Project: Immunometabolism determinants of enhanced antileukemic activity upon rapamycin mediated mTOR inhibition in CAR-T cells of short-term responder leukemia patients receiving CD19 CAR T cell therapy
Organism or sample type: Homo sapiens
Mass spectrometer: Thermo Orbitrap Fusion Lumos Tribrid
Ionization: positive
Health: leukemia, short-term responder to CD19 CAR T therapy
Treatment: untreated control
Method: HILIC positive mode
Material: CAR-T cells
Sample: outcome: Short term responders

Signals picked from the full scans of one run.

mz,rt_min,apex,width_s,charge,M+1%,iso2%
335.8686,9.87,2.2e5,9,-,-,-
244.9995,9.87,1.9e5,9,-,-,-
371.1013,9.87,1.8e5,13,-,-,-
136.9310,9.88,3.9e5,3,-,-,-
410.8793,9.88,2.3e5,2,-,-,-
330.7879,9.88,2.1e5,7,-,-,-
490.8831,9.88,2.0e5,7,-,-,-
394.9044,9.88,1.7e5,2,-,-,-
372.8294,9.89,5.3e5,7,-,-,-
610.8508,9.89,5.3e5,6,-,-,-
504.8037,9.89,3.6e5,6,-,-,-
178.2873,9.89,2.9e5,3,-,-,-
312.8451,9.89,2.4e5,7,-,-,-
164.9350,9.89,2.3e5,6,-,-,-
124.9226,9.89,2.2e5,6,-,-,-
686.7851,9.89,2.0e5,5,-,-,-
210.8728,9.89,1.6e5,7,-,-,-
212.8518,9.89,1.5e5,15,-,-,-
122.9244,9.90,1.3e6,5,-,-,-
514.8322,9.90,1.3e6,5,-,-,-
630.8221,9.90,1.2e6,5,-,-,-
79.9897,9.90,1.2e6,5,-,-,-
612.8093,9.90,7.5e5,5,-,-,-
516.8306,9.90,6.4e5,5,-,-,-
614.8080,9.90,4.0e5,5,-,-,-
236.9013,9.90,3.7e5,3,-,-,-
418.8539,9.90,3.5e5,5,-,-,-
710.7862,9.90,3.4e5,3,-,-,-
514.8722,9.90,3.0e5,6,-,-,-
374.8271,9.90,2.5e5,7,-,-,-
684.7870,9.90,2.4e5,6,-,-,-
166.9508,9.90,2.2e5,6,-,-,-
612.8498,9.90,1.9e5,5,-,-,-
81.9878,9.90,1.8e5,5,-,-,-
599.9224,9.90,1.8e5,4,-,-,-
708.8280,9.90,1.6e5,5,-,-,-
178.9508,9.90,1.4e5,7,-,-,-
308.8499,9.91,1.5e6,7,-,-,-
822.7786,9.91,1.3e6,4,-,-,-
140.9364,9.91,1.1e6,5,-,-,-
310.8476,9.91,8.9e5,6,-,-,-
222.8999,9.91,5.5e5,5,-,-,-
403.9676,9.91,5.3e5,6,-,-,-
83.2228,9.91,4.0e5,5,-,-,-
334.8689,9.91,3.6e5,3,-,-,-
506.8013,9.91,2.9e5,6,-,-,-
77.9264,9.91,2.2e5,4,-,-,-
405.9658,9.91,2.1e5,4,-,-,-
83.7225,9.91,1.6e5,3,-,-,-
416.8557,9.92,1.2e6,5,-,-,-
824.7764,9.92,8.7e5,4,1,25,28
512.8739,9.92,8.6e5,6,-,-,-
392.9064,9.92,7.8e5,7,-,-,-
406.8269,9.92,5.0e5,5,-,-,-
728.7985,9.92,4.9e5,4,-,-,-
602.7808,9.92,3.5e5,5,-,-,-
83.2244,9.92,3.1e5,5,-,-,-
712.7830,9.92,2.6e5,3,-,-,-
604.7785,9.92,2.1e5,6,-,-,-
322.8746,9.92,1.9e5,5,-,-,-
74.0600,9.92,1.3e5,50,-,-,-
156.0421,9.93,9.4e5,8,-,-,-
305.9908,9.93,5.0e5,6,-,-,-
237.8916,9.93,3.5e5,9,-,-,-
408.8245,9.93,2.8e5,7,-,-,-
298.9865,9.93,2.3e5,3,-,-,-
428.7646,9.93,2.0e5,6,-,-,-
433.8455,9.93,1.9e5,7,-,-,-
210.0117,9.93,1.8e5,5,-,-,-
292.8818,9.93,1.7e5,7,-,-,-
208.0137,9.94,1.3e6,6,-,-,-
178.8735,9.94,5.6e5,11,-,-,-
312.9024,9.94,4.5e5,9,-,-,-
261.0306,9.94,4.1e5,5,-,-,-
470.8063,9.94,2.8e5,6,-,-,-
314.8981,9.94,2.1e5,8,-,-,-
501.9448,9.94,2.0e5,5,-,-,-
588.8608,9.94,1.8e5,5,-,-,-
94.9296,9.94,7.0e5,13,-,-,-
290.8839,9.94,6.2e5,8,-,-,-
114.8929,9.94,5.7e5,16,-,-,-
701.4088,9.94,1.7e5,3,-,-,-
294.9296,9.95,8.6e5,10,-,-,-
232.8109,9.95,3.7e5,16,-,-,-
189.0524,9.95,2.7e5,9,-,-,-
277.1046,9.95,2.1e5,12,-,-,-
371.1014,9.95,1.8e5,10,-,-,-
196.9523,9.96,2.5e5,18,-,-,-
145.1084,9.96,1.5e5,7,-,-,-
484.7937,9.96,1.3e5,2,-,-,-
120.9662,9.96,1.3e5,6,-,-,-
386.8170,9.96,1.3e5,3,-,-,-
223.0748,9.97,5.2e5,6,1,7,-
164.1281,9.97,2.0e5,6,-,-,-
102.1277,9.98,1.0e6,5,-,-,-
81.0447,9.98,4.9e5,2,-,-,-
265.1773,9.98,2.2e5,29,-,-,-
130.1590,9.99,3.9e5,4,-,-,-
181.0334,10.00,6.5e5,24,1,5,-
162.0087,10.00,2.5e5,27,-,-,-
